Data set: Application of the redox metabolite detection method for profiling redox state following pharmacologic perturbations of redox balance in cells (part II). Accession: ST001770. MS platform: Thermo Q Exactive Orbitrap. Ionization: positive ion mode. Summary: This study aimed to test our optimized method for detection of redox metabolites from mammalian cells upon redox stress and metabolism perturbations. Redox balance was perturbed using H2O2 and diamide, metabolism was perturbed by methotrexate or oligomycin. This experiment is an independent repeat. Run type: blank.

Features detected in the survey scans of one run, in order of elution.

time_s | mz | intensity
655 | 353.120 | 3.8e4
655 | 460.269 | 3.6e4
655 | 83.060 | 3.1e4
655 | 203.993 | 3.1e4
655 | 175.112 | 2.4e4
655 | 209.190 | 2.4e4
658 | 200.164 | 4.2e4
658 | 130.933 | 4.2e4
658 | 298.921 | 3.5e4
658 | 188.129 | 3.2e4
658 | 174.112 | 2.8e4
660 | 195.138 | 4.0e4
660 | 664.460 | 3.9e4
660 | 415.211 | 3.7e4
660 | 211.096 | 3.4e4
660 | 532.439 | 3.3e4
660 | 263.146 | 2.8e4
662 | 171.100 | 4.3e4
662 | 217.107 | 3.8e4
662 | 560.470 | 3.4e4
662 | 118.069 | 2.9e4
662 | 832.238 | 2.8e4
662 | 194.154 | 2.5e4
662 | 177.958 | 2.3e4
662 | 159.065 | 2.1e4
664 | 183.138 | 4.3e4
664 | 188.942 | 3.0e4
664 | 451.303 | 2.9e4
664 | 290.034 | 2.9e4
664 | 274.057 | 2.8e4
664 | 163.112 | 2.6e4
664 | 145.985 | 2.2e4
666 | 193.122 | 2.4e4
669 | 198.113 | 4.2e4
669 | 344.227 | 4.1e4
669 | 272.258 | 3.9e4
669 | 218.139 | 3.5e4
669 | 226.159 | 3.5e4
669 | 237.170 | 3.4e4
669 | 336.326 | 3.3e4
669 | 364.136 | 3.2e4
669 | 215.223 | 3.1e4
669 | 162.099 | 2.9e4
671 | 212.143 | 3.0e4
671 | 416.373 | 3.0e4
671 | 236.073 | 2.9e4
671 | 156.077 | 2.7e4
671 | 279.180 | 2.2e4
673 | 179.064 | 3.4e4
673 | 260.880 | 3.4e4
673 | 359.922 | 2.5e4
673 | 283.175 | 2.5e4
674 | 308.206 | 6.4e3
675 | 291.640 | 4.4e4
675 | 194.154 | 3.3e4
675 | 121.101 | 2.5e4
675 | 223.096 | 2.3e4
675 | 213.148 | 2.3e4
677 | 184.181 | 4.2e4
677 | 183.138 | 3.5e4
677 | 612.181 | 3.4e4
677 | 173.117 | 3.1e4
677 | 221.074 | 3.1e4
677 | 118.069 | 2.9e4
677 | 308.279 | 1.9e4
680 | 375.937 | 3.7e4
680 | 463.146 | 3.5e4
680 | 135.081 | 3.1e4
680 | 158.118 | 2.9e4
680 | 482.405 | 2.9e4
680 | 289.273 | 2.5e4
682 | 200.201 | 4.3e4
682 | 223.064 | 4.2e4
682 | 88.112 | 3.9e4
682 | 278.269 | 3.1e4
682 | 136.112 | 3.0e4
682 | 138.091 | 2.9e4
684 | 210.197 | 4.2e4
684 | 180.102 | 3.6e4
684 | 334.873 | 3.2e4
684 | 272.258 | 3.1e4
684 | 342.170 | 2.4e4
686 | 232.169 | 4.5e4
686 | 213.148 | 3.4e4
686 | 140.082 | 3.2e4
686 | 114.955 | 3.1e4
686 | 156.102 | 2.8e4
686 | 157.086 | 2.6e4
688 | 292.908 | 4.4e4
688 | 217.107 | 4.1e4
688 | 620.436 | 3.7e4
688 | 102.128 | 3.6e4
688 | 221.074 | 3.6e4
688 | 832.239 | 3.3e4
688 | 350.326 | 3.3e4
688 | 200.165 | 3.3e4
688 | 234.134 | 3.2e4
688 | 438.378 | 3.0e4
688 | 174.947 | 2.5e4
691 | 167.034 | 4.5e4
691 | 294.227 | 4.1e4
691 | 235.080 | 3.9e4
691 | 153.993 | 3.8e4
691 | 211.097 | 3.7e4
691 | 403.305 | 3.7e4
691 | 267.172 | 3.6e4
691 | 262.144 | 3.6e4
691 | 115.075 | 3.1e4
691 | 344.034 | 3.0e4
691 | 193.122 | 2.8e4
691 | 115.123 | 2.7e4
691 | 274.994 | 2.5e4
691 | 228.123 | 2.1e4
693 | 226.904 | 4.3e4
693 | 194.140 | 3.5e4
693 | 201.160 | 3.1e4
693 | 214.180 | 3.0e4
693 | 471.105 | 3.0e4
693 | 198.113 | 2.8e4
693 | 138.091 | 2.6e4
695 | 176.989 | 4.0e4
695 | 255.232 | 3.4e4
695 | 416.373 | 3.2e4
695 | 364.136 | 3.0e4
695 | 247.165 | 2.9e4
695 | 274.910 | 2.7e4
697 | 371.315 | 4.2e4
697 | 193.134 | 3.8e4
697 | 415.042 | 3.3e4
697 | 612.181 | 3.1e4
697 | 109.101 | 2.5e4
699 | 137.096 | 3.0e4
699 | 415.211 | 2.9e4
701 | 158.081 | 3.5e4
701 | 256.983 | 3.4e4
701 | 223.169 | 2.9e4
701 | 223.096 | 2.9e4
701 | 174.001 | 2.8e4
701 | 145.985 | 2.5e4
701 | 346.031 | 2.4e4
701 | 308.278 | 1.8e4
704 | 403.305 | 4.1e4
704 | 123.092 | 3.7e4
704 | 125.038 | 3.7e4
704 | 72.081 | 3.6e4
704 | 100.039 | 3.1e4
704 | 283.175 | 3.0e4
704 | 118.069 | 2.7e4
704 | 375.937 | 2.4e4
704 | 211.108 | 2.1e4
706 | 113.060 | 4.2e4
706 | 336.105 | 3.4e4
706 | 177.958 | 3.3e4
706 | 178.131 | 3.2e4
706 | 128.071 | 3.0e4
708 | 186.149 | 4.0e4
708 | 213.185 | 3.1e4
708 | 160.097 | 3.0e4
708 | 227.164 | 3.0e4
708 | 115.095 | 2.5e4
710 | 139.075 | 3.7e4
710 | 178.956 | 3.2e4
710 | 162.099 | 2.9e4
712 | 198.962 | 4.2e4
712 | 247.165 | 4.0e4
712 | 106.086 | 3.7e4
712 | 582.272 | 3.2e4
712 | 158.118 | 2.1e4
715 | 351.937 | 3.9e4
715 | 210.196 | 3.5e4
715 | 376.892 | 3.3e4
715 | 210.998 | 3.3e4
715 | 130.933 | 3.2e4
715 | 200.201 | 2.8e4
715 | 283.175 | 2.5e4
717 | 227.200 | 3.5e4
717 | 438.378 | 3.3e4
717 | 115.964 | 3.2e4
717 | 138.091 | 3.1e4
717 | 663.453 | 3.1e4
717 | 102.128 | 3.1e4
717 | 153.993 | 3.0e4
717 | 127.112 | 2.8e4
717 | 482.405 | 2.6e4
717 | 392.287 | 2.6e4
717 | 228.123 | 2.1e4
719 | 415.211 | 3.8e4
719 | 167.034 | 3.8e4
719 | 237.169 | 3.8e4
719 | 444.331 | 3.7e4
719 | 238.898 | 3.6e4
719 | 183.138 | 3.6e4
719 | 226.159 | 3.4e4
719 | 832.238 | 3.0e4
719 | 164.128 | 2.9e4
719 | 353.120 | 2.8e4
719 | 222.112 | 2.3e4
721 | 186.149 | 4.1e4
721 | 198.185 | 3.1e4
721 | 276.180 | 2.8e4
